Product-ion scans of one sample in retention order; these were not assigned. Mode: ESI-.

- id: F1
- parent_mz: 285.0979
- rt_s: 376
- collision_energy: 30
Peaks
(284.186 0.006)
(284.268 1.000)
(284.351 0.007)
(285.205 0.007)
(285.271 0.387)

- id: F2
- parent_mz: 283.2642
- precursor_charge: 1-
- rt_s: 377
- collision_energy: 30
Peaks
(283.183 0.007)
(283.264 1.000)
(283.347 0.007)

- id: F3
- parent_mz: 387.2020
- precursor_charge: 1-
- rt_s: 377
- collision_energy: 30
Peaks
(59.014 1.000)
(87.009 0.313)
(113.061 0.264)
(143.072 0.255)
(274.088 0.202)
(387.205 0.879)

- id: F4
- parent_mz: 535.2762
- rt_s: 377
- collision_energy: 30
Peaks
(97.065 0.701)
(99.046 0.985)
(113.061 1.000)
(182.034 0.755)
(332.139 0.705)

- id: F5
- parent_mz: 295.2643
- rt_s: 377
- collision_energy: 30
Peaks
(188.979 0.080)
(213.150 0.074)
(295.264 1.000)

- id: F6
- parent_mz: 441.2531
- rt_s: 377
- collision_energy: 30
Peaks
(59.014 0.219)
(91.088 0.138)
(381.339 0.107)
(441.252 1.000)

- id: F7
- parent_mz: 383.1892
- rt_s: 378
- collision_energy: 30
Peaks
(69.005 0.187)
(119.884 0.174)
(133.976 0.222)
(169.051 0.220)
(383.192 1.000)

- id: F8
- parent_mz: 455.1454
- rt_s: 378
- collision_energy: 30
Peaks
(59.014 0.294)
(76.918 0.123)
(198.082 0.126)
(423.157 1.000)

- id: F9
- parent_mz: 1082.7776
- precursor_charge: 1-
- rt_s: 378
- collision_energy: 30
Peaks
(275.204 0.263)
(283.265 1.000)
(301.219 0.396)
(784.489 0.169)

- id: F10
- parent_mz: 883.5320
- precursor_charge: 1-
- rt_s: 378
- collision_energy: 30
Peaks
(224.070 0.285)
(282.251 0.217)
(295.345 0.174)
(301.219 1.000)
(302.222 0.551)
(305.249 0.535)
(306.253 0.368)
(526.294 0.537)
(527.295 0.344)
(809.559 0.333)

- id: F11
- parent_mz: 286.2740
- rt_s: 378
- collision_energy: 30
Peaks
(59.014 0.220)
(59.063 0.041)
(201.980 0.050)
(286.273 1.000)

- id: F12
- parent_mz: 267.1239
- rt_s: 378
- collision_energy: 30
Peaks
(52.795 0.790)
(82.502 1.000)
(87.009 0.828)
(111.768 0.852)
(125.278 0.875)
(149.500 0.795)

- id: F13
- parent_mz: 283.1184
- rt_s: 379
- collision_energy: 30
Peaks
(283.182 0.006)
(283.264 1.000)

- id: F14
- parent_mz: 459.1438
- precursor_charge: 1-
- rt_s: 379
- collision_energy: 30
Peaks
(59.014 0.622)
(61.988 0.180)
(83.972 0.179)
(216.892 0.170)
(257.256 0.190)
(283.265 1.000)
(284.268 0.270)
(428.156 0.391)

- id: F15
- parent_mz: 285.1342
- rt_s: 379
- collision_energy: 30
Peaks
(59.014 1.000)

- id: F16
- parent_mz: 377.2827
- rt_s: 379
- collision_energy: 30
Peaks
(59.014 1.000)
(61.988 0.364)
(236.038 0.343)
(297.182 0.333)

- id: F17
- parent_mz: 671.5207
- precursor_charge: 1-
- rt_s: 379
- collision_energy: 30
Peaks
(101.725 0.124)
(136.431 0.134)
(235.447 0.119)
(283.264 1.000)
(365.268 0.439)
(589.520 0.394)

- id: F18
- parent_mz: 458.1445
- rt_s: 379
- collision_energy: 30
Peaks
(59.014 1.000)
(61.988 0.739)
(62.949 0.374)
(68.891 0.337)
(108.995 0.350)
(386.818 0.337)
(426.154 0.876)

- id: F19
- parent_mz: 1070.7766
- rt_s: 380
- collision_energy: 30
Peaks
(257.229 0.300)
(263.203 0.576)
(263.968 0.260)
(276.323 0.284)
(277.215 0.254)
(283.265 1.000)
(301.219 0.292)
(772.492 0.369)

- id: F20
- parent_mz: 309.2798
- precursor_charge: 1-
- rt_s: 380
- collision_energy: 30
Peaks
(309.184 0.006)
(309.280 1.000)
(309.375 0.007)

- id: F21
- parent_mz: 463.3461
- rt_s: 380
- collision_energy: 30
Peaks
(59.014 0.160)
(61.988 0.093)
(283.264 1.000)
(321.965 0.070)

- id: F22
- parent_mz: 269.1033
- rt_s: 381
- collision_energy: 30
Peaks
(87.875 0.926)
(269.106 1.000)

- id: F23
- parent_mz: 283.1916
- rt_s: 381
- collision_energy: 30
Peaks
(283.264 1.000)

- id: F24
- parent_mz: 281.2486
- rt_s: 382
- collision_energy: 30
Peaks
(237.186 0.005)
(281.249 1.000)

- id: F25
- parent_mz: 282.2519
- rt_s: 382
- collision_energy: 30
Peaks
(66.581 0.056)
(164.341 0.063)
(280.265 0.062)
(282.252 1.000)

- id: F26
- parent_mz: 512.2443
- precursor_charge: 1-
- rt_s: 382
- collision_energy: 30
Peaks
(59.014 0.856)
(61.988 0.882)
(94.154 0.511)
(283.264 1.000)

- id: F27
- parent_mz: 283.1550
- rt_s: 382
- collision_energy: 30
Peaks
(283.184 0.006)
(283.199 0.006)
(283.264 1.000)
(283.347 0.008)

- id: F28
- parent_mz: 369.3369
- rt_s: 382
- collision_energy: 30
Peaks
(51.995 0.032)
(59.014 0.085)
(99.009 0.097)
(323.333 0.107)
(369.340 1.000)

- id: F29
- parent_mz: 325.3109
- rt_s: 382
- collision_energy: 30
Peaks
(325.163 0.170)
(325.202 0.155)
(325.238 0.177)
(325.313 1.000)
(358.377 0.105)
(427.727 0.120)
(921.883 0.117)
(1617.749 0.162)

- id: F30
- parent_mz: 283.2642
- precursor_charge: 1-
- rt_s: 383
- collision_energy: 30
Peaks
(283.183 0.006)
(283.264 1.000)
(283.346 0.007)

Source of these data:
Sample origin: Caenorhabditis elegans
Instrument: Thermo Orbitrap ID-X Tribrid
Medium: NGM plates with OP50, 51 mM NaCl
Genotype: wild type
Method: negative mode lipidomics, C18
Material: whole worms (day 1 adults)
Time: day 1 adult
Run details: sample source: C.Elegans tissue
Title: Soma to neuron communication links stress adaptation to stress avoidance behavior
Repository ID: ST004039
